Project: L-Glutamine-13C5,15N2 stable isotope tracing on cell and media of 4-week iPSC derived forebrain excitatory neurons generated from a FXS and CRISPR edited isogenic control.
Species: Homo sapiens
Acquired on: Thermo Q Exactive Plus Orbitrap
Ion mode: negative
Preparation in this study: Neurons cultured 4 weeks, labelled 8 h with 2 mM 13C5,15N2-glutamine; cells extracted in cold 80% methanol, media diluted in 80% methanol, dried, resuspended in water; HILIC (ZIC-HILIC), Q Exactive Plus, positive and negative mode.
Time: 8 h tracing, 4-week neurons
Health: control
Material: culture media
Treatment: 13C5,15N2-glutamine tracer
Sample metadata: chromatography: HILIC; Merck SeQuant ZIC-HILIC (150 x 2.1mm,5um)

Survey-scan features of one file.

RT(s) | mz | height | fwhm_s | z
729 | 203.057 | 9.1e5 | 21 | -
729 | 225.089 | 8.7e5 | 3 | -
729 | 137.046 | 8.7e5 | 21 | -
729 | 149.035 | 7.7e5 | 34 | -
729 | 191.093 | 7.3e5 | 21 | -
729 | 154.061 | 6.3e5 | 24 | -
729 | 232.084 | 6.3e5 | 3 | -
729 | 241.084 | 6.3e5 | 4 | -
729 | 244.084 | 6.2e5 | 3 | -
729 | 229.084 | 5.9e5 | 4 | -
729 | 243.100 | 5.9e5 | 14 | -
729 | 115.014 | 5.8e5 | 24 | -
729 | 104.024 | 5.7e5 | 24 | -
729 | 180.077 | 5.7e5 | 33 | -
729 | 123.030 | 5.1e5 | 34 | -
729 | 239.105 | 5.0e5 | 3 | 1
729 | 100.003 | 5.0e5 | 26 | -
729 | 97.003 | 4.9e5 | 34 | -
729 | 237.089 | 4.9e5 | 23 | -
729 | 84.019 | 4.7e5 | 13 | -
729 | 246.100 | 4.6e5 | 3 | 1
729 | 240.089 | 4.6e5 | 14 | -
729 | 220.084 | 4.6e5 | 3 | -
729 | 207.088 | 4.5e5 | 34 | -
729 | 109.003 | 4.4e5 | 20 | -
729 | 155.045 | 4.2e5 | 29 | -
729 | 267.100 | 4.2e5 | 3 | -
729 | 253.084 | 4.1e5 | 9 | -
729 | 182.056 | 4.0e5 | 20 | -
729 | 257.116 | 4.0e5 | 3 | -
729 | 194.056 | 3.9e5 | 31 | -
729 | 192.077 | 3.9e5 | 33 | -
729 | 201.089 | 3.8e5 | 21 | -
729 | 164.057 | 3.7e5 | 16 | -
729 | 231.089 | 3.7e5 | 3 | -
729 | 206.068 | 3.7e5 | 21 | -
729 | 116.034 | 3.6e5 | 19 | -
729 | 168.077 | 3.6e5 | 11 | -
729 | 124.014 | 3.6e5 | 13 | -
729 | 180.041 | 3.6e5 | 23 | -
729 | 217.084 | 3.6e5 | 20 | -
729 | 259.095 | 3.5e5 | 3 | -
729 | 258.100 | 3.4e5 | 16 | -
729 | 227.068 | 3.3e5 | 4 | -
729 | 121.003 | 3.3e5 | 19 | -
729 | 282.111 | 3.2e5 | 4 | -
729 | 127.014 | 3.2e5 | 23 | -
729 | 234.099 | 3.2e5 | 3 | -
729 | 164.065 | 3.1e5 | 33 | -
729 | 181.051 | 3.1e5 | 19 | -
729 | 92.013 | 3.1e5 | 21 | -
729 | 167.045 | 3.0e5 | 23 | -
729 | 179.093 | 3.0e5 | 6 | -
729 | 188.082 | 3.0e5 | 23 | -
729 | 204.052 | 3.0e5 | 21 | -
729 | 84.027 | 3.0e5 | 26 | -
729 | 252.100 | 2.9e5 | 3 | -
729 | 221.068 | 2.9e5 | 9 | -
729 | 171.030 | 2.9e5 | 21 | -
729 | 231.100 | 2.8e5 | 3 | -
729 | 108.032 | 2.8e5 | 33 | -
729 | 106.048 | 2.8e5 | 49 | -
729 | 106.043 | 2.7e5 | 11 | -
729 | 256.084 | 2.7e5 | 3 | -
729 | 207.052 | 2.7e5 | 17 | -
729 | 163.069 | 2.7e5 | 20 | -
729 | 187.081 | 2.7e5 | 21 | -
729 | 283.095 | 2.6e5 | 3 | -
729 | 195.052 | 2.6e5 | 13 | -
729 | 242.068 | 2.6e5 | 3 | -
729 | 192.041 | 2.5e5 | 16 | -
729 | 72.992 | 2.5e5 | 24 | -
729 | 165.066 | 2.5e5 | 21 | -
729 | 285.111 | 2.4e5 | 3 | -
729 | 239.069 | 2.3e5 | 7 | -
729 | 154.025 | 2.3e5 | 19 | -
729 | 143.070 | 2.3e5 | 260 | -
729 | 226.110 | 2.3e5 | 7 | -
729 | 156.031 | 2.3e5 | 10 | -
729 | 129.029 | 2.3e5 | 13 | -
729 | 139.061 | 2.3e5 | 19 | -
729 | 214.109 | 2.2e5 | 17 | -
729 | 85.003 | 2.2e5 | 9 | -
729 | 148.070 | 2.2e5 | 11 | -
729 | 189.089 | 2.2e5 | 13 | -
729 | 198.041 | 2.1e5 | 27 | -
729 | 248.079 | 2.1e5 | 3 | -
729 | 161.035 | 2.1e5 | 6 | -
729 | 151.070 | 2.0e5 | 31 | -
729 | 243.089 | 2.0e5 | 4 | -
729 | 226.084 | 2.0e5 | 3 | -
729 | 165.030 | 1.9e5 | 13 | -
729 | 93.027 | 1.9e5 | 10 | -
729 | 312.122 | 1.8e5 | 4 | -
729 | 173.057 | 1.8e5 | 10 | -
729 | 99.055 | 1.8e5 | 14 | -
729 | 143.045 | 1.8e5 | 13 | -
729 | 93.019 | 1.8e5 | 6 | -
729 | 199.081 | 1.8e5 | 13 | -
729 | 244.120 | 1.8e5 | 13 | -
729 | 254.080 | 1.8e5 | 4 | -
729 | 162.041 | 1.7e5 | 16 | -
729 | 262.095 | 1.7e5 | 4 | -
729 | 119.048 | 1.7e5 | 16 | -
729 | 188.065 | 1.7e5 | 16 | -
729 | 83.032 | 1.7e5 | 10 | -
729 | 245.116 | 1.6e5 | 4 | -
729 | 203.068 | 1.6e5 | 10 | -
729 | 299.127 | 1.6e5 | 4 | -
729 | 234.063 | 1.6e5 | 4 | -
729 | 130.050 | 1.6e5 | 11 | -
729 | 289.106 | 1.5e5 | 4 | -
729 | 256.120 | 1.4e5 | 9 | -
729 | 321.122 | 1.4e5 | 4 | -
729 | 178.025 | 1.4e5 | 7 | -
729 | 196.072 | 1.4e5 | 7 | -
732 | 121.028 | 3.6e5 | 6 | -
733 | 199.062 | 8.0e5 | 34 | -
733 | 155.035 | 7.4e5 | 21 | -
733 | 255.100 | 6.5e5 | 4 | -
733 | 226.073 | 6.5e5 | 4 | -
733 | 185.046 | 5.9e5 | 33 | -
733 | 217.073 | 5.7e5 | 34 | -
733 | 230.105 | 5.7e5 | 13 | -
733 | 182.046 | 5.2e5 | 34 | -
733 | 224.094 | 4.5e5 | 3 | -
733 | 223.074 | 4.4e5 | 3 | -
733 | 132.039 | 4.3e5 | 21 | -
733 | 269.116 | 3.7e5 | 7 | -
733 | 227.105 | 3.6e5 | 3 | -
733 | 174.041 | 3.6e5 | 20 | -
733 | 218.104 | 3.5e5 | 33 | -
733 | 271.095 | 3.4e5 | 3 | -
733 | 197.058 | 3.2e5 | 31 | -
733 | 251.105 | 3.1e5 | 11 | -
733 | 229.073 | 2.9e5 | 4 | -
733 | 238.073 | 2.8e5 | 3 | -
733 | 119.043 | 2.8e5 | 47 | -
733 | 215.057 | 2.8e5 | 34 | -
733 | 209.068 | 2.7e5 | 13 | -
733 | 174.030 | 2.6e5 | 19 | -
733 | 204.077 | 2.6e5 | 19 | -
733 | 201.041 | 2.6e5 | 21 | -
733 | 129.045 | 2.5e5 | 31 | -
733 | 170.072 | 2.4e5 | 20 | -
733 | 195.067 | 2.3e5 | 17 | -
733 | 266.116 | 2.3e5 | 9 | -
733 | 134.054 | 2.3e5 | 33 | -
733 | 202.062 | 2.2e5 | 16 | -
733 | 270.111 | 2.1e5 | 7 | -
733 | 206.057 | 2.0e5 | 6 | -
733 | 192.088 | 2.0e5 | 31 | -
733 | 224.058 | 2.0e5 | 9 | -
733 | 243.089 | 1.9e5 | 4 | -
733 | 228.052 | 1.9e5 | 4 | -
733 | 308.127 | 1.9e5 | 4 | -
733 | 250.085 | 1.8e5 | 10 | -
733 | 254.069 | 1.6e5 | 4 | -
733 | 103.029 | 1.6e5 | 20 | -
733 | 122.043 | 1.6e5 | 14 | -
733 | 179.046 | 1.5e5 | 10 | -
733 | 236.094 | 1.5e5 | 9 | -
733 | 289.106 | 1.4e5 | 4 | -
733 | 266.105 | 1.4e5 | 4 | -
733 | 293.116 | 1.4e5 | 4 | -
733 | 132.031 | 1.4e5 | 10 | -
735 | 118.004 | 6.6e5 | 20 | -
735 | 139.014 | 2.9e5 | 33 | -
735 | 176.065 | 2.6e5 | 20 | -
735 | 152.082 | 2.2e5 | 33 | -
735 | 166.025 | 1.9e5 | 11 | -
735 | 323.146 | 1.6e5 | 17 | -
735 | 74.992 | 1.5e5 | 9 | -
736 | 76.987 | 8.7e5 | 19 | -
736 | 96.019 | 1.5e5 | 6 | -
738 | 121.029 | 4.5e5 | 16 | -
738 | 165.018 | 1.6e5 | 10 | -
741 | 209.009 | 3.0e5 | 17 | -
743 | 208.072 | 1.9e5 | 9 | -
743 | 214.109 | 1.8e5 | 11 | -
743 | 156.031 | 1.5e5 | 13 | -
743 | 211.062 | 1.5e5 | 10 | -
743 | 219.052 | 1.4e5 | 9 | -
745 | 320.082 | 1.6e5 | 16 | 1
746 | 159.527 | 4.1e5 | 11 | -
746 | 663.116 | 4.1e5 | 9 | 1
746 | 307.069 | 2.8e5 | 14 | -
746 | 83.012 | 1.6e5 | 13 | -
746 | 173.008 | 1.6e5 | 16 | -
747 | 284.041 | 3.1e5 | 14 | -
747 | 305.063 | 2.1e5 | 14 | -
747 | 419.988 | 2.1e5 | 11 | -
747 | 685.098 | 1.4e5 | 11 | 1
748 | 325.080 | 7.3e5 | 13 | 1
748 | 216.051 | 6.7e5 | 14 | -
748 | 323.073 | 5.1e5 | 14 | -
748 | 324.077 | 2.6e5 | 13 | -
748 | 326.076 | 2.0e5 | 14 | -
748 | 447.942 | 1.6e5 | 17 | -
748 | 93.027 | 1.4e5 | 6 | -
748 | 185.154 | 1.4e5 | 9 | -
749 | 342.044 | 1.1e6 | 17 | -
749 | 131.060 | 2.4e5 | 11 | -
749 | 440.022 | 2.2e5 | 17 | -
749 | 181.051 | 2.1e5 | 11 | -
749 | 192.041 | 2.1e5 | 7 | -
749 | 233.068 | 2.0e5 | 7 | -
749 | 138.019 | 1.7e5 | 11 | -
749 | 136.039 | 1.6e5 | 11 | -
749 | 179.093 | 1.6e5 | 6 | -
749 | 223.083 | 1.5e5 | 11 | -
749 | 175.098 | 1.4e5 | 7 | -
749 | 424.037 | 1.4e5 | 16 | -
749 | 242.105 | 3.8e5 | 11 | -
749 | 364.027 | 1.7e5 | 20 | -
752 | 121.028 | 3.8e5 | 4 | -
752 | 83.012 | 1.5e5 | 7 | -
753 | 74.992 | 1.7e5 | 24 | -
755 | 306.077 | 1.5e5 | 42 | -
756 | 121.028 | 4.1e5 | 6 | -
756 | 319.064 | 1.8e5 | 7 | -
756 | 179.093 | 1.4e5 | 7 | -
758 | 194.905 | 7.2e5 | 26 | -
758 | 93.044 | 3.0e5 | 32 | -
758 | 148.014 | 2.0e5 | 10 | -
758 | 211.062 | 1.8e5 | 20 | -
758 | 170.996 | 1.7e5 | 7 | -
758 | 219.052 | 1.7e5 | 7 | -
758 | 148.070 | 1.5e5 | 11 | -
758 | 313.186 | 1.4e5 | 12 | -
759 | 117.020 | 1.2e6 | 19 | -
759 | 112.003 | 2.2e5 | 17 | -
759 | 156.031 | 2.1e5 | 33 | -
759 | 188.082 | 2.1e5 | 14 | -
759 | 188.065 | 1.7e5 | 7 | -
759 | 169.061 | 1.6e5 | 14 | -
759 | 142.061 | 1.6e5 | 7 | -
759 | 96.976 | 1.6e5 | 19 | -
759 | 197.046 | 1.6e5 | 9 | -
759 | 108.027 | 1.6e5 | 6 | -
759 | 166.025 | 1.5e5 | 7 | -
761 | 119.035 | 3.5e5 | 19 | -
761 | 141.020 | 2.6e5 | 10 | -
761 | 100.984 | 2.0e5 | 79 | -
761 | 195.067 | 1.9e5 | 14 | -
761 | 163.025 | 1.7e5 | 13 | -
761 | 187.081 | 1.7e5 | 9 | -
761 | 190.081 | 1.6e5 | 7 | -
761 | 147.019 | 1.6e5 | 24 | -
761 | 195.088 | 1.5e5 | 9 | -
761 | 208.072 | 1.5e5 | 10 | -
762 | 78.958 | 5.6e5 | 138 | -
763 | 90.970 | 1.8e5 | 19 | -
763 | 169.097 | 1.7e5 | 17 | -
763 | 130.050 | 1.7e5 | 30 | -
763 | 93.027 | 1.5e5 | 17 | -
765 | 173.957 | 1.5e5 | 13 | -
766 | 170.996 | 1.5e5 | 7 | -
768 | 96.968 | 1.2e6 | 170 | -
768 | 121.028 | 4.3e5 | 11 | -
768 | 126.055 | 2.7e5 | 44 | -
769 | 134.046 | 4.4e5 | 53 | -
769 | 164.057 | 3.4e5 | 33 | -
769 | 113.023 | 2.0e5 | 47 | -
769 | 196.072 | 1.9e5 | 24 | -
769 | 85.039 | 1.8e5 | 16 | -
769 | 162.959 | 1.7e5 | 32 | -
769 | 91.012 | 1.4e5 | 6 | -
771 | 226.073 | 8.3e5 | 4 | -
771 | 220.084 | 5.5e5 | 5 | -
771 | 239.105 | 5.2e5 | 6 | -
771 | 267.100 | 4.9e5 | 6 | -
771 | 234.100 | 3.8e5 | 6 | -
771 | 141.020 | 3.7e5 | 9 | -
771 | 221.068 | 3.6e5 | 3 | -
771 | 192.088 | 3.4e5 | 19 | -
771 | 252.100 | 3.3e5 | 17 | -
771 | 181.051 | 3.2e5 | 26 | -
771 | 257.079 | 3.2e5 | 4 | -
771 | 266.116 | 3.2e5 | 4 | -
771 | 195.052 | 3.0e5 | 10 | -
771 | 269.080 | 2.9e5 | 4 | -
771 | 231.100 | 2.7e5 | 6 | -
771 | 107.060 | 2.6e5 | 34 | -
771 | 245.079 | 2.6e5 | 6 | -
771 | 253.121 | 2.5e5 | 4 | -
771 | 161.035 | 2.4e5 | 20 | -
771 | 235.084 | 2.3e5 | 4 | -
771 | 278.116 | 2.3e5 | 7 | -
771 | 245.116 | 2.3e5 | 4 | -
771 | 125.054 | 2.2e5 | 10 | -
771 | 308.127 | 2.2e5 | 6 | -
771 | 297.111 | 2.2e5 | 4 | -
771 | 232.120 | 2.1e5 | 4 | -
771 | 248.115 | 2.1e5 | 5 | -
771 | 274.095 | 2.0e5 | 4 | -
771 | 280.132 | 2.0e5 | 4 | -
771 | 227.057 | 2.0e5 | 4 | -
771 | 250.095 | 2.0e5 | 4 | -
771 | 310.106 | 1.9e5 | 6 | -
771 | 225.078 | 1.9e5 | 5 | -
771 | 199.098 | 1.8e5 | 20 | -
771 | 245.104 | 1.7e5 | 10 | -
771 | 243.089 | 1.6e5 | 12 | -
771 | 158.943 | 1.6e5 | 14 | -
771 | 300.122 | 1.6e5 | 4 | -
771 | 328.117 | 1.5e5 | 4 | -
771 | 249.099 | 1.5e5 | 4 | -
771 | 266.080 | 1.5e5 | 4 | -
771 | 293.116 | 1.5e5 | 4 | -
771 | 126.066 | 1.5e5 | 7 | -
771 | 243.063 | 1.5e5 | 7 | -
771 | 301.106 | 1.4e5 | 4 | -
771 | 254.116 | 1.4e5 | 9 | -
771 | 234.063 | 1.4e5 | 4 | -
771 | 286.095 | 1.4e5 | 4 | -
771 | 295.132 | 1.4e5 | 4 | -
771 | 238.110 | 1.4e5 | 6 | -
774 | 215.076 | 1.9e5 | 6 | -
774 | 192.052 | 1.9e5 | 13 | -
774 | 133.065 | 1.5e5 | 6 | -
774 | 224.068 | 1.4e5 | 4 | -
774 | 111.008 | 1.4e5 | 6 | -
778 | 97.003 | 6.0e5 | 32 | -
778 | 84.019 | 4.8e5 | 13 | -
778 | 119.035 | 4.8e5 | 14 | -
778 | 72.992 | 3.6e5 | 11 | -
778 | 160.070 | 3.5e5 | 33 | -
778 | 112.003 | 3.1e5 | 11 | -
778 | 85.003 | 3.0e5 | 11 | -
778 | 156.041 | 2.9e5 | 29 | -
778 | 134.054 | 2.6e5 | 11 | -
778 | 160.087 | 2.3e5 | 6 | -
778 | 93.027 | 2.2e5 | 13 | -
778 | 99.055 | 2.1e5 | 13 | -
778 | 96.019 | 2.1e5 | 11 | -
778 | 77.013 | 2.0e5 | 10 | -
778 | 151.070 | 1.9e5 | 13 | -
778 | 101.034 | 1.8e5 | 14 | -
778 | 148.070 | 1.7e5 | 19 | -
779 | 76.003 | 9.6e5 | 10 | -
779 | 73.016 | 5.2e5 | 13 | -
779 | 84.027 | 4.1e5 | 32 | -
779 | 137.054 | 4.0e5 | 33 | -
779 | 127.014 | 3.4e5 | 11 | -
779 | 132.031 | 2.8e5 | 13 | -
779 | 129.029 | 2.5e5 | 13 | -
779 | 202.062 | 2.5e5 | 17 | -
779 | 154.025 | 2.4e5 | 11 | -
779 | 85.039 | 2.4e5 | 11 | -
779 | 148.014 | 2.3e5 | 19 | -
779 | 72.008 | 2.2e5 | 56 | -
779 | 185.057 | 2.2e5 | 22 | -
779 | 122.054 | 2.1e5 | 11 | -
779 | 198.042 | 2.1e5 | 33 | -
779 | 188.065 | 2.1e5 | 19 | -
779 | 169.061 | 2.1e5 | 6 | -
779 | 219.052 | 2.1e5 | 9 | -
779 | 208.062 | 2.0e5 | 20 | -
779 | 206.057 | 2.0e5 | 13 | -
779 | 187.081 | 2.0e5 | 23 | -
779 | 203.068 | 1.8e5 | 22 | -
779 | 110.071 | 1.8e5 | 24 | -
779 | 103.039 | 1.8e5 | 6 | -
779 | 71.012 | 1.7e5 | 13 | -
779 | 176.093 | 1.6e5 | 13 | -
779 | 245.068 | 1.5e5 | 4 | -
779 | 173.057 | 1.4e5 | 7 | -
781 | 232.925 | 2.5e5 | 23 | -
781 | 293.063 | 1.6e5 | 17 | -
782 | 115.014 | 8.2e5 | 11 | -
782 | 143.045 | 2.4e5 | 32 | -
782 | 169.097 | 2.2e5 | 17 | -
782 | 83.032 | 2.2e5 | 13 | -
784 | 104.024 | 8.4e5 | 32 | -
784 | 179.124 | 3.5e5 | 19 | -
785 | 131.081 | 7.7e5 | 20 | -
785 | 154.946 | 5.2e5 | 108 | -
785 | 195.085 | 3.3e5 | 14 | -
785 | 111.008 | 1.8e5 | 7 | -
785 | 113.023 | 1.7e5 | 10 | -
785 | 83.012 | 1.4e5 | 7 | -
786 | 121.028 | 4.1e5 | 7 | -
786 | 237.124 | 3.2e5 | 232 | -
786 | 235.079 | 1.5e5 | 11 | -
788 | 96.976 | 1.8e5 | 19 | -
790 | 254.069 | 1.4e5 | 10 | -
791 | 174.066 | 1.2e6 | 7 | -
791 | 210.078 | 1.2e6 | 17 | -
791 | 151.050 | 1.2e6 | 7 | -
791 | 160.062 | 1.2e6 | 7 | -
791 | 158.035 | 1.1e6 | 7 | -
791 | 193.072 | 1.1e6 | 13 | -
791 | 118.004 | 1.1e6 | 6 | -
791 | 137.046 | 1.1e6 | 9 | -
791 | 200.057 | 1.1e6 | 7 | -
791 | 114.018 | 1.1e6 | 14 | -
791 | 176.046 | 1.1e6 | 7 | -
791 | 196.062 | 1.1e6 | 13 | -
791 | 179.057 | 1.1e6 | 14 | -
